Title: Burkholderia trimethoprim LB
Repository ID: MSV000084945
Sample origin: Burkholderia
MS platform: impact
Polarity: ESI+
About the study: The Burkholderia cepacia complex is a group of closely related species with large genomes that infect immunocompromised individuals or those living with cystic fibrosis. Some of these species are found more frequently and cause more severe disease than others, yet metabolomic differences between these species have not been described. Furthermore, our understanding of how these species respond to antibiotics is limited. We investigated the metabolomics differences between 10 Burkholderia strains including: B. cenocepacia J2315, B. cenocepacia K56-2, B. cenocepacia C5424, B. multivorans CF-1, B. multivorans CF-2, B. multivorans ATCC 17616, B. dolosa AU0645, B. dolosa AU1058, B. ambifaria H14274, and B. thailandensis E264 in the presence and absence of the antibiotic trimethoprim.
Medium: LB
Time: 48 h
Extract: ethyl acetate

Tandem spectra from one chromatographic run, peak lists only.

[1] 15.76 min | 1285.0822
idx	m/z	rel_int
1	637.3062	100
2	638.3099	36
3	659.2880	78
4	660.2916	27
5	966.4429	10
6	966.9431	13
7	1273.6003	41
8	1274.6031	33
9	1275.6052	14
10	1285.0942	23

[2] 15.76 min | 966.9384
idx	m/z	rel_int
1	525.1821	4
2	581.2429	39
3	582.2460	11
4	637.3052	100
5	638.3098	36
6	639.3130	9
7	659.2874	88
8	660.2913	29
9	661.2976	6
10	966.9456	71

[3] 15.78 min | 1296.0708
idx	m/z	rel_int
1	659.2874	100
2	660.2906	35
3	661.2942	7
4	977.4350	18
5	977.9366	20
6	978.4381	11
7	1293.0778	7
8	1293.5811	8
9	1294.0862	5
10	1296.0845	34

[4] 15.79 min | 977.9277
idx	m/z	rel_int
1	637.3058	6
2	638.3087	2
3	659.2873	100
4	660.2909	36
5	661.2949	8
6	974.4266	3
7	974.9327	8
8	975.4321	6
9	975.9323	3
10	977.9370	82

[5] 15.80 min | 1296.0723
idx	m/z	rel_int
1	659.2867	100
2	660.2906	35
3	661.2928	6
4	977.4352	19
5	977.9356	23
6	978.4370	13
7	1293.0759	7
8	1293.5793	8
9	1294.0820	6
10	1296.0823	37

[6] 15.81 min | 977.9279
idx	m/z	rel_int
1	637.3034	6
2	659.2867	100
3	660.2903	40
4	661.2947	7
5	974.4265	3
6	974.9284	7
7	975.4357	6
8	975.9411	3
9	977.9373	80

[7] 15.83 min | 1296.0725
idx	m/z	rel_int
1	659.2863	100
2	660.2899	33
3	661.2941	8
4	977.4321	23
5	977.9367	25
6	978.4380	14
7	978.9374	6
8	1293.0784	6
9	1293.5880	6
10	1296.0813	44

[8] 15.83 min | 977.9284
idx	m/z	rel_int
1	637.3057	5
2	638.3099	2
3	659.2860	100
4	660.2898	34
5	661.2927	8
6	931.4894	2
7	974.4279	2
8	974.9270	4
9	975.4353	5
10	977.9361	84

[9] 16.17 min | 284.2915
idx	m/z	rel_int
1	81.0702	5
2	88.0761	11
3	95.0867	6
4	97.1005	6
5	102.0918	7
6	109.1011	5
7	135.1180	6
8	247.2404	6
9	265.2522	8
10	284.2945	100

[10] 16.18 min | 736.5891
idx	m/z	rel_int
1	245.1579	5
2	378.2886	39
3	378.7906	19
4	379.2913	5
5	381.2971	100
6	382.3006	18
7	557.4416	21
8	557.9437	14
9	558.4447	6

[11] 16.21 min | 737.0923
idx	m/z	rel_int
1	245.1579	2
2	378.2888	20
3	378.7906	10
4	379.2922	3
5	381.2968	100
6	382.3008	9
7	557.4419	11
8	557.9438	7
9	558.4456	3

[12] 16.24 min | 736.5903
idx	m/z	rel_int
1	245.1580	5
2	378.2892	41
3	378.7909	19
4	379.2921	5
5	381.2972	100
6	382.3012	19
7	557.4419	20
8	557.9440	14
9	558.4455	6

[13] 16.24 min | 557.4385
idx	m/z	rel_int
1	112.0280	35
2	197.1282	11
3	223.0486	23
4	245.1586	85
5	323.2243	14
6	341.2359	16
7	378.2878	100
8	378.7902	46
9	415.2727	18
10	557.4419	92

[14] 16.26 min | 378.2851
idx	m/z	rel_int
1	112.0277	19
2	131.0014	33
3	149.0116	9
4	223.0497	8
5	245.1589	6
6	323.2244	21
7	341.2357	24
8	341.3045	7
9	359.2456	12
10	378.2891	100

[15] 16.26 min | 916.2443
idx	m/z	rel_int
1	378.2893	100
2	378.7909	48
3	379.2929	13
4	379.7938	3
5	557.4424	45
6	557.9448	36
7	558.4459	12
8	558.9474	4
9	736.5983	4
10	737.0980	3

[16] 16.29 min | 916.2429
idx	m/z	rel_int
1	378.2897	100
2	378.7911	45
3	379.2919	10
4	379.7939	3
5	557.4427	54
6	557.9447	37
7	558.4459	15
8	558.9506	3
9	736.5982	4
10	737.0992	4

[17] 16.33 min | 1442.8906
idx	m/z	rel_int
1	496.2946	100
2	497.2978	28
3	498.3012	4
4	969.5979	40
5	970.6015	23
6	971.6046	7

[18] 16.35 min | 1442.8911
idx	m/z	rel_int
1	496.2946	100
2	497.2980	29
3	498.3022	4
4	969.5982	42
5	970.6020	24
6	971.6039	7

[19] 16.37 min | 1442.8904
idx	m/z	rel_int
1	496.2949	100
2	497.2984	30
3	498.2999	3
4	969.5981	45
5	970.6017	28
6	971.6036	8

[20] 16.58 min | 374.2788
idx	m/z	rel_int
1	118.0415	100
2	119.0457	5
3	120.0390	20
4	374.2834	18

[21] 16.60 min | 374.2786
idx	m/z	rel_int
1	82.0650	6
2	118.0417	100
3	119.0443	5
4	120.0386	22
5	374.2827	15

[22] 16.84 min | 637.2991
idx	m/z	rel_int
1	83.0498	7
2	147.1163	25
3	161.1322	4
4	260.9926	12
5	337.0233	30
6	393.0883	40
7	394.0910	8
8	637.3052	100

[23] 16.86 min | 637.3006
idx	m/z	rel_int
1	83.0496	4
2	147.1165	22
3	163.0147	4
4	260.9925	9
5	307.1078	4
6	337.0238	33
7	338.0280	4
8	393.0860	37
9	394.0898	7
10	637.3057	100

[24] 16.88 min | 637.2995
idx	m/z	rel_int
1	83.0495	6
2	147.1163	35
3	163.0146	4
4	260.9920	13
5	307.1100	5
6	337.0232	43
7	338.0259	5
8	393.0865	55
9	394.0873	8
10	637.3038	100

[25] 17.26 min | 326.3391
idx	m/z	rel_int
1	95.0848	5
2	97.1022	6
3	256.2636	31
4	257.2670	6
5	267.2688	12
6	285.2790	43
7	286.2823	7
8	303.2890	6
9	326.3424	100

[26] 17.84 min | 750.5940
idx	m/z	rel_int
1	301.1405	13
2	302.1443	2
3	360.3230	2
4	413.2654	100
5	414.2687	24
6	415.2733	4

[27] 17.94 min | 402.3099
idx	m/z	rel_int
1	82.0652	6
2	118.0417	100
3	119.0453	4
4	120.0393	14
5	402.3144	11

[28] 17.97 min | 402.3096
idx	m/z	rel_int
1	82.0650	7
2	83.0723	3
3	118.0420	100
4	119.0453	7
5	120.0390	17
6	402.3137	18

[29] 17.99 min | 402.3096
idx	m/z	rel_int
1	82.0650	4
2	118.0416	100
3	119.0450	5
4	120.0387	15
5	402.3135	16

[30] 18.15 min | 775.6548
idx	m/z	rel_int
1	388.3340	100
2	389.3376	21
3	390.3319	20

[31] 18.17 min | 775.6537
idx	m/z	rel_int
1	388.3338	100
2	389.3376	20
3	390.3316	22
4	391.3333	2

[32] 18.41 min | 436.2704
idx	m/z	rel_int
1	117.0345	4
2	152.0027	100
3	153.0059	6
4	153.9997	33
5	436.2730	11

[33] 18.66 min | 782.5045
idx	m/z	rel_int
1	217.1590	17
2	219.1737	100
3	220.1781	16
4	260.1647	33
5	261.1667	6
6	303.1700	12
7	304.1725	3
8	346.1765	11
9	782.5084	24

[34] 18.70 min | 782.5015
idx	m/z	rel_int
1	217.1585	16
2	219.1741	100
3	220.1770	12
4	260.1640	24
5	261.1675	5
6	303.1697	11
7	346.1753	11
8	782.5090	24

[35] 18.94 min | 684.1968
idx	m/z	rel_int
1	73.0472	74
2	147.0655	37
3	149.0453	42
4	221.0845	57
5	225.0430	35
6	341.0179	50
7	355.0696	38
8	359.0290	64
9	429.0882	45
10	684.2017	100

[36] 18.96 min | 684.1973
idx	m/z	rel_int
1	73.0471	68
2	147.0658	42
3	149.0452	41
4	221.0845	47
5	239.0952	33
6	341.0173	56
7	355.0702	36
8	359.0294	56
9	429.0896	48
10	684.2026	100

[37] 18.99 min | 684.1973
idx	m/z	rel_int
1	73.0473	81
2	147.0657	47
3	149.0451	41
4	221.0845	52
5	239.0953	37
6	341.0179	59
7	355.0698	39
8	359.0287	65
9	429.0890	50
10	684.2031	100

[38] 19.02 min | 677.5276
idx	m/z	rel_int
1	321.2395	5
2	377.2646	4
3	677.5325	100

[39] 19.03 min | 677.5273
idx	m/z	rel_int
1	321.2415	11
2	377.2662	4
3	677.5313	100

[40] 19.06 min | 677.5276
idx	m/z	rel_int
1	321.2404	12
2	377.2665	5
3	677.5322	100

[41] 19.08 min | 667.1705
idx	m/z	rel_int
1	73.0472	62
2	147.0655	28
3	149.0446	27
4	221.0838	33
5	225.0427	23
6	341.0174	38
7	355.0694	39
8	359.0280	37
9	429.0882	100
10	430.0887	39

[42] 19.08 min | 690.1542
idx	m/z	rel_int
1	73.0473	22
2	147.0651	9
3	223.0822	11
4	343.0151	15
5	361.0263	9
6	431.0871	10
7	432.0856	10
8	433.0871	9
9	688.1998	32
10	690.1577	100

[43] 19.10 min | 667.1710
idx	m/z	rel_int
1	73.0471	55
2	147.0652	30
3	149.0446	27
4	221.0841	33
5	341.0174	34
6	355.0697	41
7	359.0280	34
8	429.0880	100
9	430.0888	36
10	431.0854	21

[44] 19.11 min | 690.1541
idx	m/z	rel_int
1	73.0473	18
2	149.0452	10
3	225.0431	8
4	343.0135	7
5	361.0276	12
6	431.0867	10
7	432.0833	9
8	687.2015	9
9	688.2015	39
10	690.1580	100

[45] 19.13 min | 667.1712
idx	m/z	rel_int
1	73.0471	47
2	147.0655	25
3	149.0446	25
4	221.0840	32
5	341.0182	30
6	355.0698	39
7	359.0289	29
8	429.0883	100
9	430.0896	38
10	431.0867	19

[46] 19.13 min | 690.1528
idx	m/z	rel_int
1	73.0472	18
2	147.0656	9
3	150.0450	7
4	223.0820	7
5	343.0153	9
6	361.0269	8
7	431.0844	9
8	432.0881	11
9	688.1995	32
10	690.1583	100

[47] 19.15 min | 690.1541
idx	m/z	rel_int
1	73.0474	14
2	149.0444	8
3	223.0800	8
4	343.0174	10
5	357.0647	8
6	361.0262	9
7	431.0869	9
8	687.1971	8
9	688.1962	28
10	690.1568	100

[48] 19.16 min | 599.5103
idx	m/z	rel_int
1	129.1030	9
2	203.1058	13
3	233.1897	5
4	259.1694	100
5	260.1737	14
6	305.2207	5
7	341.3524	8
8	599.5134	53

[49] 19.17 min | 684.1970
idx	m/z	rel_int
1	73.0471	98
2	147.0652	63
3	149.0448	52
4	207.0320	43
5	221.0840	77
6	341.0175	92
7	355.0697	47
8	359.0279	70
9	429.0884	60
10	684.2015	100

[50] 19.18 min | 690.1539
idx	m/z	rel_int
1	73.0469	14
2	149.0439	6
3	221.0830	7
4	223.0813	8
5	343.0163	6
6	431.0887	7
7	432.0866	7
8	687.2001	8
9	688.2015	24
10	690.1580	100

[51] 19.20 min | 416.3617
idx	m/z	rel_int
1	312.3250	16
2	416.3653	100

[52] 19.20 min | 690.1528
idx	m/z	rel_int
1	73.0473	23
2	221.0843	8
3	222.0838	9
4	223.0808	7
5	361.0264	10
6	431.0857	10
7	432.0862	7
8	687.2028	8
9	688.1998	35
10	690.1577	100

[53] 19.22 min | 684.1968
idx	m/z	rel_int
1	73.0473	100
2	147.0654	61
3	149.0448	53
4	221.0843	80
5	225.0427	42
6	341.0176	94
7	355.0701	51
8	359.0287	67
9	429.0888	60
10	684.2025	97

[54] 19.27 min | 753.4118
idx	m/z	rel_int
1	87.0557	5
2	753.4170	100

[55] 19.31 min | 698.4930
idx	m/z	rel_int
1	91.0546	3
2	111.0442	4
3	119.0857	100
4	120.0892	8
5	129.0541	7
6	135.0805	5
7	653.4408	10
8	654.4434	4
9	698.4996	26

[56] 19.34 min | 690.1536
idx	m/z	rel_int
1	73.0472	23
2	221.0838	8
3	343.0160	9
4	357.0713	12
5	361.0259	8
6	431.0875	12
7	432.0883	8
8	433.0853	10
9	688.2008	45
10	690.1595	100

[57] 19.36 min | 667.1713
idx	m/z	rel_int
1	73.0472	84
2	147.0654	36
3	149.0448	38
4	221.0844	42
5	225.0428	29
6	341.0183	49
7	355.0696	42
8	359.0292	41
9	429.0887	100
10	430.0892	41

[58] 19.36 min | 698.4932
idx	m/z	rel_int
1	91.0539	2
2	111.0443	4
3	119.0855	100
4	120.0887	9
5	129.0544	7
6	133.0663	3
7	135.0799	5
8	653.4429	11
9	654.4437	5
10	698.4973	27

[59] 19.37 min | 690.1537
idx	m/z	rel_int
1	73.0472	32
2	149.0442	11
3	223.0825	14
4	343.0173	11
5	357.0712	10
6	361.0280	12
7	431.0842	14
8	432.0889	9
9	688.2007	43
10	690.1601	100

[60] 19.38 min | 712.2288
idx	m/z	rel_int
1	119.0855	5
2	712.2335	100
